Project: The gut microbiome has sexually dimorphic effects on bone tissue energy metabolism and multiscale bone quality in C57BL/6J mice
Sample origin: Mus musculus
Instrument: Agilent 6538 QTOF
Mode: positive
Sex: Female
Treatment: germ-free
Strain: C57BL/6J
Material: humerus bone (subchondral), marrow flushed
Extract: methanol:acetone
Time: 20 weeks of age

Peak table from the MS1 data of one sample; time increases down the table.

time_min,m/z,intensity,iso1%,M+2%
8.90,318.871,1.4e3,-,-
8.90,136.976,1.3e3,-,-
8.93,571.976,2.1e3,-,-
8.93,305.148,1.8e3,-,-
8.93,197.920,1.3e3,-,-
8.95,123.962,6.5e3,16,-
8.95,190.846,1.8e3,-,-
8.97,139.100,2.8e3,-,-
8.97,111.965,1.4e3,-,-
8.99,136.906,1.6e3,-,-
8.99,116.970,1.6e3,-,-
8.99,110.974,1.5e3,-,-
9.02,125.960,1.8e3,-,-
9.02,250.873,1.7e3,-,-
9.04,193.923,4.3e3,-,-
9.04,161.101,1.5e3,-,-
9.04,131.959,1.5e3,-,-
9.06,413.261,1.7e3,-,-
9.06,282.856,1.6e3,-,-
9.09,115.956,4.3e3,-,-
9.09,226.152,1.4e3,-,-
9.09,1559.907,1.3e3,-,-
9.11,586.986,2.1e3,-,-
9.11,144.923,1.9e3,-,-
9.11,100.939,1.8e3,-,-
9.13,112.954,7.8e3,-,-
9.13,269.032,1.8e3,-,-
9.13,1259.931,1.5e3,-,-
9.15,305.154,1.6e3,-,-
9.18,104.954,1.4e3,-,-
9.20,162.943,2.1e3,-,-
9.22,281.092,3.4e3,-,-
9.22,112.987,3.4e3,-,-
9.22,113.935,3.0e3,-,-
9.22,130.155,2.0e3,-,-
9.22,120.949,1.8e3,-,-
9.22,149.935,1.7e3,-,-
9.22,237.869,1.5e3,-,-
9.24,221.015,7.4e3,-,-
9.24,135.919,5.0e3,-,-
9.24,231.900,3.8e3,-,-
9.24,342.058,3.0e3,-,-
9.24,166.061,2.9e3,-,-
9.24,156.074,1.4e3,-,-
9.27,124.998,4.7e3,-,-
9.27,124.291,1.3e3,-,-
9.27,124.260,1.1e3,-,-
9.29,111.510,5.5e3,-,-
9.31,226.158,1.6e3,-,-
9.33,217.097,4.6e3,-,-
9.33,111.943,4.6e3,-,-
9.33,140.919,2.2e3,-,-
9.36,217.103,3.9e3,-,-
9.36,124.986,2.0e3,-,-
9.36,102.053,1.8e3,-,-
9.36,114.088,1.4e3,-,-
9.36,175.118,1.3e3,-,-
9.38,177.955,1.9e3,-,-
9.38,282.856,1.4e3,-,-
9.40,193.928,5.6e3,-,-
9.40,135.923,2.2e3,-,-
9.40,139.117,2.2e3,-,-
9.40,124.163,1.8e3,-,-
9.40,126.997,1.5e3,-,-
9.40,124.229,1.3e3,-,-
9.43,107.965,4.4e3,-,-
9.43,193.923,4.4e3,-,-
9.43,130.998,2.0e3,-,-
9.43,285.271,1.5e3,-,-
9.43,121.086,1.4e3,-,-
9.45,246.857,1.6e3,-,-
9.45,109.073,1.5e3,-,-
9.47,149.935,1.4e3,-,-
9.47,353.263,1.1e3,-,-
9.49,194.932,1.4e3,-,-
9.54,110.974,1.5e3,-,-
9.54,213.881,1.3e3,-,-
9.56,120.078,1.6e3,-,-
9.56,295.188,1.5e3,-,-
9.56,226.152,1.3e3,-,-
9.56,133.964,1.1e3,-,-
9.56,124.284,1.0e3,-,-
9.58,161.101,1.2e3,-,-
9.61,144.923,1.5e3,-,-
9.61,116.970,1.4e3,-,-
9.61,282.856,1.3e3,-,-
9.63,283.874,1.2e3,-,-
9.65,213.886,2.0e3,-,-
9.65,102.053,1.7e3,-,-
9.65,125.964,1.7e3,-,-
9.65,124.175,1.3e3,-,-
9.68,131.959,1.8e3,-,-
9.70,285.276,1.5e3,-,-
9.72,232.886,1.3e3,-,-
9.74,123.054,1.3e3,-,-
9.79,108.957,5.1e3,-,-
9.79,102.940,2.5e3,-,-
9.79,124.163,1.6e3,-,-
9.81,220.860,1.7e3,-,-
9.81,226.158,1.6e3,-,-
